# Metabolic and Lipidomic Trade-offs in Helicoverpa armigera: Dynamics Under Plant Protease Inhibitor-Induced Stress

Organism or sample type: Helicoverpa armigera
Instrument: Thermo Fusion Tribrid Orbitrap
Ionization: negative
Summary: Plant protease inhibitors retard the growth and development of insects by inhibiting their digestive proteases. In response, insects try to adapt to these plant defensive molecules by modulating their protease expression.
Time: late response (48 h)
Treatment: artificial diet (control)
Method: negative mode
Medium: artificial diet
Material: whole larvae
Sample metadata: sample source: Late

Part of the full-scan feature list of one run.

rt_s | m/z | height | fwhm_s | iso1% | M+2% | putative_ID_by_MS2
649 | 566.479 | 1.1e5 | 11 | 33 | - |
649 | 756.480 | 1.0e5 | 11 | 40 | - |
651 | 722.514 | 2.6e5 | 14 | 45 | - |
651 | 773.536 | 1.9e5 | 18 | - | - | PG 36:2, C42H79O10P [M-H]-
651 | 701.526 | 1.7e5 | 19 | 43 | 12 |
654 | 714.512 | 2.7e7 | 16 | 42 | 10 | PE 34:2, C39H74NO8P [M-H]-
654 | 782.497 | 2.3e6 | 14 | 45 | 11 | C40H74NNaO10P-
654 | 850.484 | 3.9e5 | 7 | 42 | 12 |
654 | 715.474 | 1.0e5 | 14 | 23 | - |
660 | 740.529 | 2.8e7 | 12 | 44 | 11 | PE 36:3, C41H76NO8P [M-H]-
660 | 747.565 | 4.7e6 | 14 | 45 | 11 |
660 | 808.512 | 1.8e6 | 11 | 47 | 13 | C42H76NNaO10P-
660 | 585.331 | 1.5e6 | 12 | 49 | 11 |
660 | 786.531 | 6.4e5 | 21 | 48 | - | PS 36:2, C42H78NO10P [M-H]-
660 | 631.336 | 6.1e5 | 12 | 48 | 12 |
660 | 738.517 | 2.4e5 | 16 | - | - |
660 | 786.576 | 1.5e5 | 16 | 48 | - |
660 | 741.488 | 1.0e5 | 12 | 32 | - |
661 | 815.554 | 3.2e5 | 11 | 46 | 13 |
661 | 556.497 | 2.8e5 | 12 | 34 | 7 | C33H66NO5-
661 | 876.501 | 1.9e5 | 11 | 48 | 14 |
661 | 661.533 | 1.3e5 | 9 | 45 | 12 |
661 | 777.578 | 1.3e5 | 14 | 49 | - |
661 | 844.534 | 1.2e5 | 9 | 44 | 14 |
663 | 776.547 | 2.1e6 | 14 | 45 | 12 |
663 | 764.526 | 2.0e5 | 12 | 49 | 8 | PE 38:5, C43H76NO8P [M-H]-
663 | 857.565 | 9.9e4 | 12 | 53 | - |
665 | 789.579 | 1.5e6 | 14 | 46 | 11 |
665 | 759.568 | 1.7e5 | 16 | 48 | 12 | SM 35:2;O2, C40H79N2O6P [M+HCOO]-
665 | 837.550 | 1.2e5 | 12 | 51 | 14 | PI 34:0, C43H83O13P [M-H]-
667 | 802.565 | 2.2e7 | 18 | 47 | 13 | PC 34:2, C42H80NO8P [M+HCOO]-
667 | 870.550 | 1.2e6 | 25 | 48 | 13 |
667 | 792.536 | 1.6e5 | 18 | 49 | - |
667 | 702.510 | 1.0e5 | 14 | 39 | 8 |
669 | 610.507 | 1.3e5 | 16 | 32 | 8 | C36H68NO6-
669 | 639.432 | 1.1e5 | 14 | 42 | 8 |
670 | 863.567 | 5.4e5 | 21 | 51 | 17 | PI 36:1, C45H85O13P [M-H]-
670 | 598.507 | 3.2e5 | 14 | 42 | 11 | C35H68NO6-
670 | 568.496 | 1.8e5 | 16 | 45 | 8 | C34H66NO5-
670 | 673.531 | 1.2e5 | 20 | 42 | 9 |
670 | 802.610 | 1.2e5 | 16 | 49 | - |
670 | 766.541 | 1.1e5 | 16 | 46 | 24 |
672 | 828.582 | 3.4e7 | 21 | 48 | 13 |
672 | 580.496 | 7.9e5 | 14 | 43 | 8 |
672 | 685.531 | 4.5e5 | 14 | 44 | 9 |
672 | 825.582 | 1.0e5 | 14 | - | - |
674 | 828.562 | 7.4e5 | 18 | 21 | 6 |
674 | 828.537 | 2.4e5 | 21 | 69 | 22 |
674 | 703.542 | 1.4e5 | 18 | 49 | 10 |
674 | 713.516 | 1.2e5 | 18 | - | - | C40H74O8P-
676 | 828.548 | 4.4e5 | 18 | 36 | 12 |
676 | 829.532 | 1.1e5 | 20 | 46 | 6 |
677 | 896.566 | 2.0e6 | 21 | 51 | 15 |
677 | 728.526 | 8.5e5 | 14 | 44 | 11 | PE 35:2, C40H76NO8P [M-H]-
677 | 818.552 | 2.8e5 | 23 | 50 | 26 |
677 | 749.584 | 2.4e5 | 13 | 43 | 11 | SM 34:0;O2, C39H81N2O6P [M+HCOO]-
677 | 577.486 | 1.3e5 | 21 | 39 | - |
679 | 698.516 | 2.7e5 | 14 | 42 | - | C39H74NO7P [M-H]-
681 | 964.554 | 2.5e5 | 18 | 53 | 16 |
683 | 854.593 | 2.0e5 | 20 | 57 | 15 | PC 38:4, C46H84NO8P [M+HCOO]-
683 | 570.512 | 1.2e5 | 13 | 37 | 7 |
683 | 938.537 | 1.2e5 | 27 | 49 | 17 |
685 | 748.530 | 2.1e5 | 13 | 49 | - |
685 | 700.532 | 1.2e5 | 14 | 46 | 8 |
686 | 716.527 | 1.0e7 | 14 | 42 | 10 |
686 | 784.514 | 8.8e5 | 13 | 43 | 5 |
686 | 790.563 | 4.7e5 | 14 | 42 | 9 |
686 | 600.523 | 2.4e5 | 13 | 43 | 7 | C35H70NO6-
686 | 852.501 | 1.4e5 | 11 | 44 | 13 |
688 | 791.595 | 9.5e5 | 18 | 47 | - |
688 | 788.547 | 1.8e5 | 25 | 47 | - |
690 | 724.531 | 2.4e6 | 23 | 45 | - | C41H76NO7P [M-H]-
690 | 783.559 | 6.3e5 | 13 | 62 | 19 |
690 | 761.583 | 3.7e5 | 20 | 45 | 10 |
690 | 792.518 | 1.5e5 | 22 | 52 | - |
692 | 582.512 | 4.1e6 | 13 | 38 | 8 | C35H68NO5-
692 | 687.547 | 2.5e6 | 14 | 43 | 10 |
692 | 624.523 | 1.2e6 | 16 | 39 | 8 | C37H70NO6-
692 | 750.544 | 6.2e5 | 14 | 47 | 11 | C43H77NO7P-
692 | 772.598 | 3.2e5 | 14 | - | - | C43H82NO10-
692 | 572.483 | 2.5e5 | 13 | 36 | 32 |
692 | 612.523 | 1.4e5 | 16 | 38 | 8 | C36H70NO6-
692 | 755.532 | 1.2e5 | 16 | 44 | 14 |
692 | 614.494 | 1.1e5 | 14 | 34 | 30 |
694 | 773.584 | 4.3e6 | 18 | 49 | - |
694 | 803.593 | 4.1e5 | 18 | 48 | 16 |
694 | 841.570 | 3.0e5 | 18 | 49 | - | C43H83N2NaO10P-
694 | 594.512 | 1.1e5 | 18 | 39 | 7 |
695 | 742.544 | 2.9e7 | 18 | 44 | 11 |
697 | 768.557 | 8.9e5 | 14 | 49 | 12 | PE 38:3, C43H80NO8P [M-H]-
697 | 742.527 | 8.0e5 | 13 | - | - |
699 | 810.528 | 2.3e6 | 16 | 48 | 12 |
699 | 878.516 | 3.2e5 | 16 | 47 | 12 |
699 | 712.531 | 1.7e5 | 13 | 41 | - | C40H76NO7P [M-H]-
699 | 794.534 | 1.6e5 | 13 | 51 | - |
699 | 559.475 | 1.0e5 | 14 | 38 | 6 | C36H63O4-
699 | 814.607 | 9.9e4 | 13 | 59 | - |
701 | 816.578 | 1.2e6 | 16 | 50 | 14 | PC 35:2, C43H82NO8P [M+HCOO]-
701 | 884.565 | 1.1e5 | 14 | 50 | 13 | C45H84NNaO12P-
703 | 584.528 | 1.1e6 | 11 | 39 | 8 |
703 | 793.611 | 4.8e5 | 13 | 42 | 13 |
706 | 730.542 | 3.4e5 | 13 | 45 | 10 | PE 35:1, C40H78NO8P [M-H]-
706 | 581.528 | 2.5e5 | 16 | 39 | 7 |
708 | 804.581 | 1.9e7 | 16 | 48 | 13 |
708 | 872.566 | 1.4e6 | 14 | 49 | 13 |
708 | 778.561 | 3.8e5 | 13 | 47 | 12 |
708 | 940.553 | 2.0e5 | 13 | 48 | 16 |
708 | 794.552 | 1.8e5 | 9 | 45 | - |
710 | 1185.738 | 3.2e5 | 45 | 74 | - |
710 | 638.539 | 2.3e5 | 14 | 40 | 9 | C38H72NO6-
712 | 817.610 | 1.4e6 | 18 | 47 | - |
712 | 626.539 | 7.1e5 | 16 | 42 | 7 | C37H72NO6-
712 | 700.531 | 2.8e5 | 14 | 45 | - | C39H76NO7P [M-H]-
713 | 775.601 | 1.0e7 | 16 | 46 | 12 | C42H84N2O8P-
713 | 608.528 | 1.2e6 | 14 | 41 | 9 |
713 | 843.585 | 7.0e5 | 18 | 51 | 13 | C43H85N2NaO10P-
713 | 756.557 | 2.8e5 | 14 | 47 | - | PE 37:2, C42H80NO8P [M-H]-
713 | 596.528 | 2.6e5 | 16 | 39 | 9 | C36H70NO5-
713 | 765.572 | 1.0e5 | 16 | 43 | 28 |
717 | 726.550 | 1.1e7 | 14 | 45 | - | C41H78NO7P [M-H]-
717 | 794.535 | 6.3e5 | 16 | 48 | - |
717 | 633.560 | 1.2e5 | 11 | 35 | - |
719 | 702.548 | 2.7e5 | 14 | 39 | 11 |
719 | 787.599 | 1.3e5 | 22 | 49 | - | SM 37:2;O2, C42H83N2O6P [M+HCOO]-
720 | 830.596 | 1.9e7 | 31 | 48 | 13 | PC 36:2, C44H84NO8P [M+HCOO]-
720 | 856.609 | 5.3e5 | 23 | 53 | 15 | PC 38:3, C46H86NO8P [M+HCOO]-
720 | 820.568 | 1.9e5 | 36 | 50 | - |
720 | 598.544 | 1.8e5 | 14 | 39 | 8 |
720 | 773.422 | 1.0e5 | 13 | 55 | 19 |
724 | 728.560 | 6.3e6 | 16 | 41 | 10 | PE O-36:2, C41H80NO7P [M-H]-
724 | 744.557 | 5.7e6 | 14 | 45 | 11 |
726 | 898.581 | 1.5e6 | 36 | 51 | 15 | C46H86NNaO12P-
726 | 628.554 | 6.9e5 | 16 | 42 | 9 | C37H74NO6-
726 | 812.545 | 4.3e5 | 18 | 45 | 12 |
728 | 752.562 | 6.3e5 | 25 | 47 | - |
729 | 652.554 | 9.9e5 | 16 | 42 | 9 | C39H74NO6-
729 | 613.550 | 1.0e5 | 9 | - | - |
731 | 610.544 | 7.7e6 | 14 | 41 | - | C37H72NO5-
731 | 770.573 | 8.6e5 | 16 | 48 | 12 | PE 38:2, C43H82NO8P [M-H]-
731 | 640.554 | 3.0e5 | 16 | 43 | 10 | C38H74NO6-
731 | 715.578 | 1.6e5 | 14 | 46 | 11 |
731 | 807.625 | 1.5e5 | 16 | 53 | 14 | C43H88N2O9P-
733 | 778.618 | 3.0e5 | 14 | 25 | 5 |
733 | 622.543 | 1.0e5 | 16 | 37 | - |
735 | 740.562 | 6.5e5 | 13 | 47 | - |
735 | 600.515 | 3.0e5 | 16 | 39 | 32 |
735 | 966.569 | 2.6e5 | 32 | 52 | - |
737 | 819.625 | 1.1e6 | 16 | 49 | - |
737 | 887.612 | 1.4e5 | 18 | 53 | - |
737 | 1187.747 | 1.1e5 | 32 | 47 | - |
737 | 829.584 | 9.8e4 | 29 | - | - |
738 | 818.593 | 7.6e5 | 16 | 47 | 12 |
740 | 612.557 | 2.2e6 | 11 | 36 | 7 |
740 | 742.577 | 3.3e5 | 13 | 46 | - |
740 | 758.571 | 2.1e5 | 14 | 43 | 12 | PE 37:1, C42H82NO8P [M-H]-
744 | 609.559 | 3.8e5 | 14 | 26 | 6 |
746 | 654.569 | 1.6e6 | 12 | 44 | 10 | C39H76NO6-
746 | 789.614 | 6.0e5 | 18 | 48 | - | SM 37:1;O2, C42H85N2O6P [M+HCOO]-
746 | 666.569 | 5.9e5 | 12 | 44 | 9 | C40H76NO6-
746 | 642.569 | 5.5e5 | 14 | 43 | 9 | C38H76NO6-
746 | 796.548 | 5.0e5 | 16 | 45 | - |
746 | 831.621 | 4.6e5 | 16 | 58 | - |
746 | 802.617 | 4.3e5 | 21 | - | - |
746 | 698.595 | 1.7e5 | 12 | 44 | 9 | C41H80NO7-
746 | 644.540 | 1.4e5 | 12 | 43 | 30 |
746 | 864.536 | 1.4e5 | 16 | 55 | - |
747 | 636.558 | 7.1e5 | 12 | 43 | 10 | C39H74NO5-
747 | 624.558 | 6.7e5 | 12 | 42 | 8 | C38H74NO5-
751 | 730.576 | 2.4e6 | 12 | 41 | 10 | C41H82NO7P [M-H]-
751 | 757.585 | 1.0e5 | 5 | - | - |
753 | 754.577 | 5.5e6 | 12 | 46 | - | C43H81NO7P-
753 | 822.564 | 8.7e5 | 11 | 50 | - |
753 | 801.614 | 8.7e5 | 21 | - | - | SM 38:2;O2, C43H85N2O6P [M+HCOO]-
753 | 821.640 | 6.8e5 | 12 | 48 | 13 |
753 | 798.564 | 3.0e5 | 11 | 47 | 11 | C42H82NNaO9P-
753 | 844.608 | 2.9e5 | 18 | 49 | 16 | PC 37:2, C45H86NO8P [M+HCOO]-
753 | 890.551 | 2.4e5 | 11 | 51 | - |
753 | 869.601 | 1.4e5 | 21 | 44 | - | C45H87N2NaO10P-
753 | 814.598 | 1.3e5 | 14 | 49 | - |
753 | 889.627 | 1.0e5 | 11 | 53 | - |
753 | 958.538 | 9.8e4 | 11 | 44 | - |
754 | 791.629 | 1.4e5 | 14 | 42 | 12 | SM 37:0;O2, C42H87N2O6P [M+HCOO]-
756 | 756.590 | 2.4e6 | 14 | 41 | 10 | C43H83NO7P-
756 | 656.584 | 2.2e6 | 12 | 43 | 9 | C39H78NO6-
756 | 626.574 | 3.6e5 | 11 | 44 | 9 | C38H76NO5-
756 | 772.587 | 3.2e5 | 14 | 48 | - |
756 | 646.555 | 1.6e5 | 11 | 40 | 28 |
758 | 680.584 | 8.8e5 | 12 | 43 | 9 | C41H78NO6-
758 | 824.580 | 3.5e5 | 29 | 47 | - |
760 | 668.584 | 3.9e5 | 14 | 44 | 9 | C40H78NO6-
763 | 832.608 | 9.1e6 | 23 | 50 | 13 |
763 | 638.574 | 1.2e6 | 16 | 43 | - |
763 | 806.593 | 2.4e5 | 20 | 47 | 12 |
763 | 902.602 | 2.4e5 | 25 | 23 | - |
765 | 900.595 | 1.6e6 | 25 | - | - |
770 | 901.598 | 7.8e5 | 25 | - | - |
770 | 845.638 | 6.9e5 | 20 | 50 | - |
770 | 968.582 | 4.5e5 | 29 | 51 | 18 |
770 | 816.613 | 2.8e5 | 21 | - | - | C44H86NO7P [M+HCOO]-
770 | 1036.570 | 1.6e5 | 38 | 52 | 16 |
770 | 822.580 | 1.5e5 | 21 | 54 | - |
770 | 913.626 | 1.2e5 | 21 | 45 | - |
772 | 803.629 | 1.6e6 | 18 | 49 | - | C44H88N2O8P-
772 | 640.589 | 9.6e5 | 14 | 42 | 9 | C39H78NO5-
772 | 939.604 | 1.2e5 | 21 | 48 | - |
774 | 670.600 | 6.6e5 | 14 | 45 | 11 | C40H80NO6-
774 | 871.616 | 2.9e5 | 20 | 55 | - | C45H89N2NaO10P-
774 | 726.626 | 2.8e5 | 13 | 49 | 13 | C43H84NO7-
774 | 749.589 | 1.5e5 | 13 | - | - |
774 | 750.591 | 1.2e5 | 13 | 30 | - |
776 | 682.600 | 7.7e5 | 13 | 48 | 9 | C41H80NO6-
776 | 637.589 | 1.2e5 | 16 | 43 | 9 | C39H77N2O4-
776 | 664.589 | 1.2e5 | 13 | 48 | 9 | C41H78NO5-
778 | 858.623 | 7.2e5 | 23 | 52 | 15 | PC 38:2, C46H88NO8P [M+HCOO]-
778 | 652.589 | 9.8e4 | 13 | 50 | 12 |
779 | 835.654 | 1.5e5 | 18 | 48 | 14 |
779 | 926.611 | 1.3e5 | 23 | 54 | 17 | C48H90NNaO12P-
781 | 758.607 | 4.8e5 | 14 | 47 | 12 |
781 | 826.595 | 1.0e5 | 14 | 47 | 12 |
783 | 805.642 | 3.3e5 | 27 | 52 | 14 | SM 38:0;O2, C43H89N2O6P [M+HCOO]-
783 | 782.607 | 2.4e5 | 14 | 50 | - |
787 | 684.615 | 1.3e6 | 14 | 45 | 10 | C41H82NO6-
787 | 654.605 | 2.3e5 | 13 | 47 | 10 |
787 | 495.478 | 1.1e5 | 13 | 30 | - |
788 | 847.654 | 2.7e5 | 16 | 49 | - |
788 | 674.586 | 2.6e5 | 15 | 43 | 26 |
788 | 728.642 | 1.5e5 | 13 | 49 | 12 | C43H86NO7-
790 | 666.605 | 1.9e5 | 13 | 44 | 10 | C41H80NO5-
794 | 846.623 | 1.3e5 | 20 | 53 | 15 |
798 | 935.756 | 1.9e5 | 13 | 54 | - |
800 | 668.620 | 2.8e5 | 11 | 47 | 10 | C41H82NO5-
800 | 933.740 | 2.4e5 | 13 | 65 | - |
800 | 961.771 | 1.1e5 | 15 | 59 | - |
800 | 923.712 | 1.0e5 | 13 | 73 | 22 |
800 | 387.114 | 1.0e5 | 107 | - | - |
801 | 829.644 | 1.4e5 | 18 | 47 | - | SM 40:2;O2, C45H89N2O6P [M+HCOO]-
801 | 710.631 | 1.1e5 | 16 | 46 | - | C43H84NO6-
805 | 293.176 | 4.7e5 | 146 | 18 | 2 | C17H25O4-
805 | 849.670 | 1.4e5 | 18 | 59 | 17 |
810 | 724.873 | 1.3e5 | 50 | 13 | 6 |
812 | 656.885 | 2.1e5 | 67 | - | - |
819 | 578.869 | 1.9e5 | 66 | 10 | 31 |
821 | 588.897 | 3.7e5 | 68 | - | - |
821 | 646.856 | 1.5e5 | 50 | 12 | 30 |
821 | 714.844 | 1.0e5 | 50 | 13 | - |
823 | 860.638 | 3.3e5 | 23 | 55 | 14 | PC 38:1, C46H90NO8P [M+HCOO]-
850 | 520.910 | 4.8e5 | 69 | 10 | - |
850 | 442.894 | 2.5e5 | 68 | 7 | 34 |
850 | 374.906 | 2.2e5 | 65 | 7 | 3 |
850 | 306.919 | 2.0e5 | 79 | 5 | 32 |
851 | 452.922 | 6.4e5 | 83 | - | - |
851 | 384.935 | 5.7e5 | 84 | 8 | 3 |
851 | 510.881 | 2.3e5 | 68 | - | - |
855 | 248.960 | 3.4e5 | 86 | - | - |
855 | 238.931 | 1.0e5 | 79 | - | - |
869 | 316.948 | 6.4e5 | 86 | - | - |
965 | 570.838 | 1.1e5 | 115 | - | - |
969 | 432.866 | 1.2e5 | 114 | - | - |
972 | 502.851 | 1.0e5 | 111 | - | - |
976 | 636.829 | 1.8e5 | 113 | - | - |
976 | 568.841 | 1.8e5 | 111 | - | - |
981 | 500.854 | 1.6e5 | 114 | - | - |
981 | 706.814 | 1.0e5 | 111 | - | - |
983 | 238.932 | 1.5e5 | 131 | - | - |
996 | 704.817 | 1.6e5 | 111 | - | - |
999 | 374.907 | 3.4e5 | 130 | 7 | - |
1003 | 638.826 | 1.1e5 | 111 | - | - |
1006 | 772.804 | 1.2e5 | 111 | - | - |
1014 | 376.904 | 1.2e5 | 130 | - | - |
1024 | 306.920 | 2.9e5 | 134 | - | - |
1035 | 442.895 | 4.7e5 | 127 | - | - |
1039 | 510.882 | 5.3e5 | 127 | - | - |
1040 | 308.917 | 9.8e4 | 129 | - | - |
1042 | 444.892 | 1.5e5 | 128 | 8 | - |
1046 | 512.879 | 1.6e5 | 127 | - | - |
1051 | 646.858 | 4.6e5 | 122 | 14 | - |
